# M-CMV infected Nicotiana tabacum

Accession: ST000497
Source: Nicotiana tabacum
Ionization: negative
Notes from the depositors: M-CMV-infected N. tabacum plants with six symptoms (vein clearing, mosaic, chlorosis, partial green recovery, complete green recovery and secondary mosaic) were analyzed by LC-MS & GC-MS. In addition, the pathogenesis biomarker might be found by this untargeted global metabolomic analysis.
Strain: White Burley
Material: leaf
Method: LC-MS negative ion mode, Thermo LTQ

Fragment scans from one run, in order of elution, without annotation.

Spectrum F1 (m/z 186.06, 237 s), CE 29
| m/z | rel. int. |
|---|---|
| 166.89 | 100 |
| 167.96 | 56 |
| 146.80 | 48 |
| 123.80 | 41 |
| 165.83 | 35 |
| 147.91 | 34 |
| 124.96 | 33 |
| 91.82 | 24 |
| 121.89 | 20 |
| 140.88 | 20 |

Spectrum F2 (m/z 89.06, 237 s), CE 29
| m/z | rel. int. |
|---|---|
| 88.69 | 100 |
| 58.94 | 1 |
| 75.88 | 1 |

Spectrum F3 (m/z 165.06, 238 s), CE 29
| m/z | rel. int. |
|---|---|
| 136.89 | 100 |
| 149.01 | 95 |
| 146.98 | 90 |
| 165.00 | 50 |
| 132.77 | 44 |
| 100.82 | 35 |
| 92.79 | 32 |
| 135.89 | 31 |
| 148.39 | 29 |
| 73.78 | 27 |

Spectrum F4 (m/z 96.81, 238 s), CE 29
| m/z | rel. int. |
|---|---|
| 96.62 | 100 |
| 52.67 | 4 |

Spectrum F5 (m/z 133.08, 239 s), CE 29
| m/z | rel. int. |
|---|---|
| 132.90 | 100 |
| 114.80 | 4 |
| 114.01 | 1 |
| 100.88 | 1 |

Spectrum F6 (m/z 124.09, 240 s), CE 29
| m/z | rel. int. |
|---|---|
| 61.73 | 100 |
| 123.79 | 92 |
| 79.59 | 88 |
| 104.84 | 17 |
| 59.63 | 11 |
| 96.67 | 9 |
| 90.74 | 6 |
| 78.81 | 4 |
| 103.74 | 3 |
| 105.76 | 3 |

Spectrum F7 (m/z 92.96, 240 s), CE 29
| m/z | rel. int. |
|---|---|
| 92.77 | 100 |
| 72.88 | 1 |

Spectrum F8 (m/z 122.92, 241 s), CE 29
| m/z | rel. int. |
|---|---|
| 122.80 | 100 |
| 77.64 | 4 |
| 59.80 | 4 |
| 103.82 | 3 |
| 90.70 | 3 |
| 104.94 | 3 |
| 108.97 | 2 |
| 93.87 | 1 |
| 58.84 | 1 |
| 96.87 | 1 |

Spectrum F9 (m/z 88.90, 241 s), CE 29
| m/z | rel. int. |
|---|---|
| 88.77 | 100 |
| 87.85 | 23 |

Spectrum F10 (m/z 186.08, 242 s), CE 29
| m/z | rel. int. |
|---|---|
| 166.83 | 100 |
| 146.87 | 50 |
| 167.83 | 50 |
| 123.86 | 40 |
| 124.85 | 34 |
| 147.96 | 33 |
| 165.85 | 32 |
| 91.85 | 28 |
| 141.06 | 25 |
| 122.87 | 23 |

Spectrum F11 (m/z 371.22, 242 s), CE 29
| m/z | rel. int. |
|---|---|
| 160.73 | 100 |
| 209.04 | 30 |
| 158.83 | 13 |
| 142.83 | 10 |
| 112.81 | 9 |
| 210.06 | 4 |
| 161.83 | 3 |
| 128.83 | 3 |
| 124.95 | 2 |

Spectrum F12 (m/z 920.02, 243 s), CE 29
| m/z | rel. int. |
|---|---|
| 802.37 | 100 |
| 876.33 | 96 |
| 882.71 | 79 |
| 875.17 | 69 |
| 739.55 | 64 |
| 900.81 | 59 |
| 831.47 | 58 |
| 320.40 | 57 |
| 438.01 | 42 |
| 583.42 | 24 |
